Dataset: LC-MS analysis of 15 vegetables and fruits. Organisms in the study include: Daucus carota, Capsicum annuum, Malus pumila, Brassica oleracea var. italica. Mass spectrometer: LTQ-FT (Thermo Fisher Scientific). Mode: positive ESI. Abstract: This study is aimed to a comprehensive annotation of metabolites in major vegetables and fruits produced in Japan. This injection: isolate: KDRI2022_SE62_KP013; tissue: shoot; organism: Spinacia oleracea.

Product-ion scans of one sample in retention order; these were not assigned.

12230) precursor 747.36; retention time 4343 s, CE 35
377.24 (9)
423.27 (23)
624.88 (8)
683.00 (11)
683.69 (10)
701.23 (100)
703.23 (10)
714.80 (8)
715.56 (7)
729.28 (73)

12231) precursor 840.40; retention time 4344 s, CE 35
469.20 (100)
470.22 (39)
701.13 (30)
702.10 (77)
730.05 (24)
746.50 (23)
747.56 (29)
778.03 (31)
822.66 (25)
823.90 (49)

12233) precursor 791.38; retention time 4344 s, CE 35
397.00 (13)
409.27 (20)
437.27 (100)
453.12 (13)
467.21 (15)
625.41 (17)
671.16 (17)
715.25 (36)
745.29 (77)
773.07 (73)

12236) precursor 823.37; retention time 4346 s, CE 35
487.08 (46)
660.26 (20)
701.09 (40)
728.88 (22)
747.06 (100)
777.46 (33)
790.24 (39)
791.17 (37)
804.20 (36)
804.96 (52)

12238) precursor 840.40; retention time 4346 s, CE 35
441.29 (52)
452.07 (50)
469.15 (58)
470.18 (100)
702.28 (55)
729.95 (57)
778.02 (53)
805.63 (39)
806.27 (42)
823.03 (58)

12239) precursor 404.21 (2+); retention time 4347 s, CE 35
355.19 (6)
386.95 (100)

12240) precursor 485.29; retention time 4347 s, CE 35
314.42 (17)
428.25 (16)
442.61 (13)
444.11 (24)
450.41 (15)
455.64 (13)
468.21 (100)
470.44 (16)
476.88 (17)
479.81 (38)

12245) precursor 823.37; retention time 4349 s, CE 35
413.38 (74)
469.24 (66)
571.34 (50)
703.40 (46)
728.84 (76)
747.26 (66)
776.50 (49)
777.21 (100)
786.81 (57)
805.28 (49)

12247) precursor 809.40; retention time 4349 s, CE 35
437.33 (100)
490.42 (62)
585.43 (53)
692.73 (50)
729.22 (68)
733.22 (70)
772.21 (62)
776.85 (59)
790.29 (66)
791.46 (73)

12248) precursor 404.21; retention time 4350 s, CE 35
386.38 (11)
387.02 (100)

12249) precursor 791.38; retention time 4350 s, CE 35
391.40 (17)
409.04 (13)
419.42 (13)
437.23 (100)
466.93 (10)
628.64 (15)
715.33 (11)
745.12 (52)
759.26 (9)
773.42 (52)

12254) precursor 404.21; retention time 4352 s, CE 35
386.54 (28)
387.16 (100)

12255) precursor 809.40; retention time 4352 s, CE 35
485.47 (24)
497.42 (73)
538.27 (37)
628.23 (31)
635.48 (19)
716.71 (20)
733.32 (21)
745.43 (24)
777.13 (100)
790.26 (26)

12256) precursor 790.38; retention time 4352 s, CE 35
249.11 (16)
397.68 (25)
404.10 (26)
477.25 (21)
617.40 (29)
626.48 (16)
692.70 (17)
713.14 (23)
771.62 (100)
773.17 (36)

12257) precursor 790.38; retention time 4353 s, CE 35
404.88 (16)
435.54 (15)
437.24 (57)
610.23 (14)
653.29 (13)
669.22 (18)
715.15 (30)
745.38 (100)
772.59 (14)
773.33 (55)

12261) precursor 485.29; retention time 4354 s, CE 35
279.26 (14)
293.17 (8)
302.28 (16)
313.42 (21)
346.08 (15)
353.22 (15)
363.40 (8)
367.56 (9)
383.87 (8)
467.09 (100)

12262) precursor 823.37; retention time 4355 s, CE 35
396.51 (31)
418.14 (37)
481.26 (21)
630.68 (24)
703.26 (19)
712.37 (25)
732.04 (22)
778.18 (54)
787.39 (19)
806.41 (100)

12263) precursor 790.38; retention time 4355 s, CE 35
387.20 (45)
397.39 (48)
403.94 (84)
628.61 (44)
641.65 (100)
697.11 (51)
716.83 (53)
757.25 (59)
758.23 (49)
771.34 (60)

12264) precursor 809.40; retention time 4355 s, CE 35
440.99 (52)
498.22 (56)
516.35 (73)
599.06 (50)
611.64 (50)
625.54 (87)
663.30 (50)
695.24 (100)
731.39 (52)
791.17 (74)

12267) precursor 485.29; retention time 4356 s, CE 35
243.44 (30)
338.98 (45)
385.82 (87)
427.39 (62)
449.74 (67)
456.13 (100)
467.46 (61)
468.20 (57)
476.14 (77)
485.15 (48)

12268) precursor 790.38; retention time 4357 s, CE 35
404.05 (100)
476.72 (32)
604.42 (37)
609.16 (42)
618.05 (37)
626.22 (35)
627.24 (33)
692.56 (35)
743.62 (84)
754.05 (47)

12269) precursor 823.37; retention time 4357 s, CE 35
281.29 (87)
342.25 (61)
408.37 (55)
561.12 (78)
564.35 (60)
585.27 (74)
602.48 (61)
644.43 (100)
783.06 (61)
806.24 (57)

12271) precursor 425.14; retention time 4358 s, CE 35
253.17 (20)
304.40 (27)
358.16 (24)
378.81 (28)
379.55 (29)
388.58 (39)
396.43 (24)
406.35 (100)
407.33 (67)
410.54 (16)

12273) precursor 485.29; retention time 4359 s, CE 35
217.34 (28)
313.35 (35)
331.03 (31)
453.17 (37)
454.39 (47)
457.43 (40)
466.23 (95)
467.25 (100)
468.82 (85)
470.16 (37)

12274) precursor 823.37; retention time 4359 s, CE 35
352.27 (30)
357.35 (29)
470.27 (42)
600.39 (30)
643.97 (44)
661.44 (100)
679.40 (34)
701.48 (34)
748.49 (34)
806.36 (77)

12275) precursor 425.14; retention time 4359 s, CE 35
149.05 (33)
177.03 (41)
203.24 (36)
304.29 (40)
310.34 (22)
326.34 (31)
360.33 (34)
362.70 (38)
406.37 (70)
407.33 (100)

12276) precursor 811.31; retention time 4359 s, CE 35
228.13 (40)
423.35 (48)
425.19 (100)
649.19 (96)
652.57 (46)
656.97 (43)
689.09 (41)
706.02 (73)
713.36 (50)
793.13 (89)

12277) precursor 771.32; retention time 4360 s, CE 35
591.27 (100)

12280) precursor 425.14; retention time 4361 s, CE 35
172.87 (28)
271.36 (39)
301.24 (21)
304.32 (40)
319.23 (24)
346.41 (25)
378.62 (26)
397.30 (23)
406.31 (29)
407.33 (100)

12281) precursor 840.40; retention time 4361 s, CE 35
423.24 (41)
441.09 (35)
451.17 (30)
469.21 (100)
701.27 (54)
729.04 (62)
746.56 (27)
747.20 (34)
805.04 (20)
822.74 (51)

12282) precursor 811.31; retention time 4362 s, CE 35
340.86 (47)
525.56 (76)
550.01 (36)
625.31 (47)
697.51 (41)
752.06 (33)
765.32 (39)
767.04 (42)
779.14 (88)
792.97 (100)

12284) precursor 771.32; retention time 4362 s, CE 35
591.28 (100)

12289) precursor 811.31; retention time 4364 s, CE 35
250.88 (26)
267.12 (29)
287.45 (28)
649.36 (100)
695.44 (52)
712.13 (41)
767.16 (28)
771.54 (68)
792.47 (32)
793.30 (80)

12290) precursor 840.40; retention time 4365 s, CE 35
423.34 (42)
440.90 (25)
469.24 (100)
701.16 (73)
729.15 (67)
746.25 (26)
747.10 (50)
777.03 (49)
805.25 (46)
822.69 (52)

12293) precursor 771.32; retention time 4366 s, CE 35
591.29 (100)

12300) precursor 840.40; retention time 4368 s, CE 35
413.33 (27)
423.34 (50)
441.23 (48)
469.13 (100)
701.33 (75)
729.25 (54)
746.79 (62)
776.99 (28)
805.08 (50)
823.01 (56)

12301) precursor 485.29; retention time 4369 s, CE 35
282.31 (30)
365.94 (49)
429.06 (63)
439.58 (39)
440.46 (46)
467.69 (100)
468.38 (79)
469.38 (53)
472.22 (32)
476.56 (44)

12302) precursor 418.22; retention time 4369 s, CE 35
280.96 (9)
369.20 (5)
387.17 (100)

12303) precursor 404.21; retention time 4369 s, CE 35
225.12 (5)
387.44 (47)
388.10 (100)

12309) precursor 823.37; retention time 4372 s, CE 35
551.55 (41)
609.38 (50)
611.67 (48)
619.02 (36)
702.81 (88)
747.28 (88)
777.29 (100)
797.95 (36)
804.27 (48)
805.28 (74)

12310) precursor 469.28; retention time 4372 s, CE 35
213.13 (11)
215.15 (35)
233.08 (19)
307.17 (100)
323.18 (16)
341.19 (18)
377.24 (10)
415.23 (38)
433.28 (29)
451.27 (49)

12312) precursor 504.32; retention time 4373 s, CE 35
289.96 (23)
307.13 (33)
329.12 (100)
335.17 (82)
355.21 (24)
367.14 (23)
387.10 (85)
406.52 (46)
469.21 (58)
486.38 (50)

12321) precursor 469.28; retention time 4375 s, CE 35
159.02 (12)
213.08 (9)
215.20 (32)
233.13 (18)
307.26 (100)
323.28 (10)
341.17 (15)
415.34 (32)
433.27 (28)
451.29 (47)

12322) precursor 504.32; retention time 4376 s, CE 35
233.25 (15)
325.12 (51)
335.13 (76)
355.17 (27)
367.18 (24)
387.09 (29)
469.16 (100)
472.13 (17)
476.22 (17)
486.42 (63)

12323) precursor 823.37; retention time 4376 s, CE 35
371.51 (28)
469.38 (40)
579.91 (100)
596.50 (37)
610.30 (36)
660.34 (48)
703.21 (36)
776.55 (42)
804.55 (85)
805.27 (87)

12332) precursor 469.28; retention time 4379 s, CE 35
159.05 (11)
215.20 (29)
233.17 (19)
307.19 (100)
323.20 (10)
341.19 (12)
377.27 (12)
415.36 (31)
433.21 (24)
451.19 (39)

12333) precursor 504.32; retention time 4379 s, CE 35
307.17 (55)
311.10 (35)
324.95 (79)
329.22 (74)
335.14 (100)
355.28 (70)
367.21 (65)
387.23 (56)
469.23 (64)
472.05 (42)

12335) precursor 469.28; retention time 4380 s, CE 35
215.09 (32)
216.16 (23)
233.13 (22)
307.18 (91)
308.22 (100)
415.30 (31)
416.27 (42)
434.25 (34)
451.21 (38)
452.22 (59)

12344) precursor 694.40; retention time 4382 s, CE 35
243.07 (12)
261.17 (20)
335.24 (21)
353.25 (100)
497.24 (27)
514.32 (21)
515.10 (24)
659.14 (15)
676.07 (21)
676.85 (22)

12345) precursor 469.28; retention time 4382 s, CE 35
215.11 (26)
216.15 (23)
233.17 (16)
307.26 (63)
308.20 (100)
342.25 (18)
416.26 (41)
434.32 (25)
451.34 (17)
452.32 (47)

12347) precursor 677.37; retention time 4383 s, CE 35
497.24 (20)
520.29 (19)
522.35 (20)
627.22 (47)
635.66 (22)
641.31 (19)
645.11 (100)
658.34 (23)
659.22 (59)
660.05 (37)

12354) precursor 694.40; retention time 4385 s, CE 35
243.20 (13)
261.21 (19)
335.31 (14)
353.18 (100)
497.21 (16)
513.93 (4)
514.77 (32)
659.10 (14)
676.16 (12)
676.86 (15)

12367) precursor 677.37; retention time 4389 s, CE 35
323.32 (20)
461.20 (33)
496.33 (36)
497.52 (17)
515.29 (31)
553.16 (27)
631.20 (33)
645.14 (42)
659.30 (100)
660.22 (23)

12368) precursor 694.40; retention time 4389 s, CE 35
243.20 (14)
261.13 (17)
335.23 (15)
353.23 (100)
497.33 (23)
514.18 (12)
514.93 (26)
659.13 (19)
675.61 (5)
676.66 (32)

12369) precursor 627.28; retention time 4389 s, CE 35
506.18 (100)
595.17 (5)

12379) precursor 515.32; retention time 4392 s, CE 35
353.27 (59)
371.26 (37)
377.28 (10)
405.31 (12)
419.28 (29)
437.35 (33)
443.39 (11)
461.19 (41)
479.27 (35)
497.36 (100)

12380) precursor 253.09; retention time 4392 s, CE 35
123.43 (6)
128.89 (9)
129.94 (17)
150.95 (100)
151.91 (88)
153.05 (6)
170.04 (5)
198.14 (8)
225.99 (17)
239.04 (33)

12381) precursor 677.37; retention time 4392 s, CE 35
309.05 (19)
333.28 (21)
409.03 (21)
522.81 (23)
556.13 (32)
581.30 (77)
610.81 (20)
618.90 (100)
646.30 (62)
660.46 (80)

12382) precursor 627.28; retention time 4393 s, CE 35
506.16 (100)
595.15 (5)

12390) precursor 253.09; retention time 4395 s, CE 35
128.90 (10)
129.96 (13)
150.90 (100)
151.94 (98)
152.95 (6)
168.00 (6)
198.09 (8)
226.04 (20)
239.08 (30)
253.05 (10)

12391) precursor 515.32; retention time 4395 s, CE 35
353.25 (54)
369.28 (12)
371.18 (15)
387.21 (10)
405.26 (13)
419.36 (22)
437.32 (32)
461.09 (19)
479.14 (22)
497.35 (100)

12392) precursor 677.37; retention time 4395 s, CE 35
408.02 (39)
462.14 (70)
505.08 (41)
516.31 (59)
537.54 (36)
646.04 (100)
652.86 (69)
660.20 (76)
661.23 (35)
662.14 (65)

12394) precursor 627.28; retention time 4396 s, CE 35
506.18 (100)
595.18 (5)

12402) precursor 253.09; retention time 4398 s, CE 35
129.82 (12)
150.85 (94)
152.01 (100)
166.20 (4)
183.01 (6)
226.09 (18)
239.09 (16)

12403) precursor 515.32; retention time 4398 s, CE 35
353.13 (27)
371.07 (22)
389.43 (6)
405.15 (18)
419.31 (11)
437.27 (24)
443.31 (6)
461.37 (17)
479.32 (15)
497.28 (100)

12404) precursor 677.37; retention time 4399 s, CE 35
343.30 (43)
387.46 (100)
425.57 (89)
437.27 (60)
536.87 (45)
556.17 (42)
618.12 (42)
625.26 (72)
659.79 (53)
660.94 (79)

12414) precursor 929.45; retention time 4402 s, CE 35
385.29 (38)
515.56 (55)
671.40 (41)
767.70 (75)
797.29 (23)
861.41 (100)
867.18 (94)
869.62 (43)
910.52 (40)
911.29 (29)

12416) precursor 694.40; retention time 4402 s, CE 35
353.54 (28)
354.41 (38)
400.21 (35)
525.15 (39)
593.08 (29)
607.44 (27)
635.49 (52)
644.95 (44)
663.36 (100)
677.56 (60)

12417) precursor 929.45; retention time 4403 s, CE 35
591.21 (56)
620.01 (97)
678.40 (34)
680.20 (13)
715.56 (46)
731.20 (19)
767.49 (21)
838.37 (83)
884.07 (100)
896.09 (21)

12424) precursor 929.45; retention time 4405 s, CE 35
360.22 (33)
642.25 (52)
756.56 (66)
757.72 (44)
765.54 (100)
773.85 (26)
841.28 (53)
861.48 (34)
893.48 (22)
911.71 (92)

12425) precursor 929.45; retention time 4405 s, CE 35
409.22 (60)
543.26 (23)
607.35 (35)
704.77 (41)
757.71 (52)
768.30 (79)
788.74 (53)
803.88 (67)
912.48 (94)
913.78 (100)

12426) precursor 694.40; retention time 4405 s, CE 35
335.29 (59)
353.41 (96)
354.34 (100)
381.17 (35)
480.19 (32)
497.16 (36)
515.25 (67)
519.97 (33)
677.69 (45)
679.46 (42)

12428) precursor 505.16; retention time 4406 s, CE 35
184.01 (41)
329.10 (50)
336.13 (32)
356.15 (39)
368.00 (23)
407.32 (17)
473.11 (16)
477.09 (20)
486.28 (62)
487.44 (100)

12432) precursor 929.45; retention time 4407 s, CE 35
541.50 (45)
557.52 (24)
622.50 (50)
633.78 (85)
747.48 (100)
749.54 (26)
802.98 (22)
884.39 (69)
897.29 (90)
899.29 (33)

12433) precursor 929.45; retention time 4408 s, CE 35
482.24 (40)
535.09 (55)
539.39 (45)
595.53 (24)
688.29 (24)
750.61 (34)
767.60 (47)
868.26 (30)
911.08 (100)
911.95 (77)

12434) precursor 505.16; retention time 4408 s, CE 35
184.07 (34)
308.16 (9)
329.04 (29)
335.26 (10)
336.07 (24)
356.16 (15)
407.38 (19)
477.33 (15)
486.50 (9)
487.43 (100)

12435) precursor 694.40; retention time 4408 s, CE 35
261.23 (40)
353.22 (100)
354.33 (60)
473.52 (15)
515.66 (91)
569.28 (33)
614.84 (17)
660.38 (19)
677.22 (57)
677.87 (24)

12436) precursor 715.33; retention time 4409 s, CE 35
321.15 (56)
360.33 (22)
412.18 (22)
455.27 (100)
503.08 (32)
553.21 (53)
669.55 (46)
682.36 (80)
683.32 (95)
697.27 (40)

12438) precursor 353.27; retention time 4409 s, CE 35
163.03 (6)
243.23 (33)
261.16 (100)
263.20 (7)
279.18 (8)
335.31 (28)

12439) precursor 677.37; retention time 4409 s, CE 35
353.42 (8)
450.45 (8)
515.59 (9)
521.98 (9)
550.84 (8)
570.88 (11)
644.15 (8)
645.25 (100)
659.25 (31)
660.53 (22)

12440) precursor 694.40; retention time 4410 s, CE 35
243.19 (12)
261.10 (23)
335.18 (21)
353.29 (100)
479.32 (5)
497.28 (22)
514.72 (42)
659.27 (13)
676.29 (18)
677.07 (10)

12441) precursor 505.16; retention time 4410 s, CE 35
184.03 (26)
329.06 (28)
336.12 (11)
355.21 (7)
356.15 (10)
388.39 (8)
407.36 (15)
447.30 (7)
486.30 (24)
487.37 (100)

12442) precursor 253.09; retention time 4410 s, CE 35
130.03 (6)
150.92 (27)
151.87 (62)
152.91 (100)
180.99 (7)
226.94 (20)
237.06 (7)
239.16 (7)
240.02 (32)
240.98 (5)

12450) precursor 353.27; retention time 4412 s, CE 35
163.09 (7)
173.05 (4)
243.17 (35)
261.14 (100)
263.16 (8)
279.24 (7)
317.31 (4)
335.32 (27)

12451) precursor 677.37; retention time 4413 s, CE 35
310.81 (7)
329.03 (9)
378.35 (12)
424.99 (17)
601.06 (9)
613.16 (7)
619.34 (6)
631.77 (7)
645.16 (100)
659.03 (49)

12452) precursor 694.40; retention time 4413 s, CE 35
243.12 (15)
261.22 (22)
335.28 (12)
353.25 (100)
497.29 (32)
514.89 (38)
659.37 (14)
675.35 (7)
676.06 (10)
676.78 (25)

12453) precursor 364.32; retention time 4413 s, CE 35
305.20 (100)

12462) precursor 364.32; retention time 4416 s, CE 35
305.25 (100)

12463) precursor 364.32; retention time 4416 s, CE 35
305.25 (23)
306.23 (100)

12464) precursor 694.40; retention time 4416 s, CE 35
243.22 (11)
261.16 (22)
335.19 (19)
353.20 (100)
497.20 (23)
514.69 (40)
560.26 (6)
568.72 (5)
659.20 (8)
676.44 (35)

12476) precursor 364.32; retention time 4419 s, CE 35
305.24 (100)

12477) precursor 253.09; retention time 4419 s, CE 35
128.97 (11)
129.94 (13)
150.90 (100)
151.94 (93)
153.07 (6)
198.03 (7)
226.05 (21)
238.99 (29)
240.27 (5)
253.07 (13)

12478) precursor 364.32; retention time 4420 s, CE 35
305.25 (26)
306.24 (100)

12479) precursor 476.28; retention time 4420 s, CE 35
335.23 (100)

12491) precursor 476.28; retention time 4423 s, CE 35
335.24 (100)
458.21 (4)

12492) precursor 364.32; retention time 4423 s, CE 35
305.23 (24)
306.22 (100)

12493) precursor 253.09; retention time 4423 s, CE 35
129.99 (9)
150.94 (100)
152.00 (89)
153.05 (7)
170.12 (6)
180.05 (8)
183.10 (6)
198.09 (8)
225.95 (17)
239.08 (29)

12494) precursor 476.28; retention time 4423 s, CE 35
335.26 (39)
336.23 (100)
459.19 (5)

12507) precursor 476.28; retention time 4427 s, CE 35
335.21 (100)
458.27 (4)

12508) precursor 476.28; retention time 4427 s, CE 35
335.25 (24)
336.23 (100)
459.19 (5)

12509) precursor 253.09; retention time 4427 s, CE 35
129.84 (14)
150.95 (96)
151.90 (100)
152.88 (8)
168.05 (17)
194.76 (5)
198.07 (15)
225.98 (13)
239.08 (26)
252.92 (22)

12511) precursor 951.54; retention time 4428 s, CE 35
335.24 (52)
476.18 (100)

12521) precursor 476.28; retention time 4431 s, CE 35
335.25 (44)
336.21 (100)
459.21 (4)

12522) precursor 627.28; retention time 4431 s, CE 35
490.16 (6)
595.18 (100)

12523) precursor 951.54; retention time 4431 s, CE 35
335.31 (57)
476.14 (100)

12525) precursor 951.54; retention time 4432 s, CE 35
335.36 (58)
336.31 (23)
476.10 (100)
477.21 (70)
576.30 (5)
824.74 (5)
934.37 (4)

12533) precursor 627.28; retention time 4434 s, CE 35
490.19 (5)
595.18 (100)

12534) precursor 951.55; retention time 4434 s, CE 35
335.25 (46)
476.03 (100)
933.36 (4)

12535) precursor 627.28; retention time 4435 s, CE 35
491.16 (6)
595.46 (23)
596.21 (100)

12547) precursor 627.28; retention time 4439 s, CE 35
490.25 (6)
595.17 (100)

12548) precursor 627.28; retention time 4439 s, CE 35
490.25 (5)
491.31 (7)
595.47 (60)
596.23 (100)

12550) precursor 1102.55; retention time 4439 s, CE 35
458.22 (7)
490.27 (6)
595.19 (38)
627.20 (100)
1070.18 (5)

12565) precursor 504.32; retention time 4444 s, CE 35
233.22 (17)
297.06 (19)
307.09 (29)
325.17 (100)
329.17 (61)
355.21 (19)
381.35 (20)
469.31 (55)
486.05 (75)
486.98 (21)

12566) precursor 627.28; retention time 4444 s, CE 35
491.26 (5)
595.41 (26)
596.23 (100)

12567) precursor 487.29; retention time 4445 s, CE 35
192.90 (16)
349.41 (15)
376.97 (35)
391.32 (25)
395.00 (23)
450.99 (15)
455.12 (21)
469.29 (100)
470.07 (14)
477.91 (37)

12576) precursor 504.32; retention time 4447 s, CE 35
215.07 (19)
233.20 (40)
325.14 (100)
328.93 (39)
377.29 (17)
395.19 (17)
468.93 (32)
486.06 (29)
486.97 (24)
490.73 (16)

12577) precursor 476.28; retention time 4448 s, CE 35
335.21 (100)

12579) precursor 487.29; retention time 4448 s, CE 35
239.12 (43)
325.10 (84)
343.48 (47)
395.28 (42)
399.80 (39)
403.36 (31)
415.33 (33)
433.43 (56)
443.07 (27)
469.38 (100)
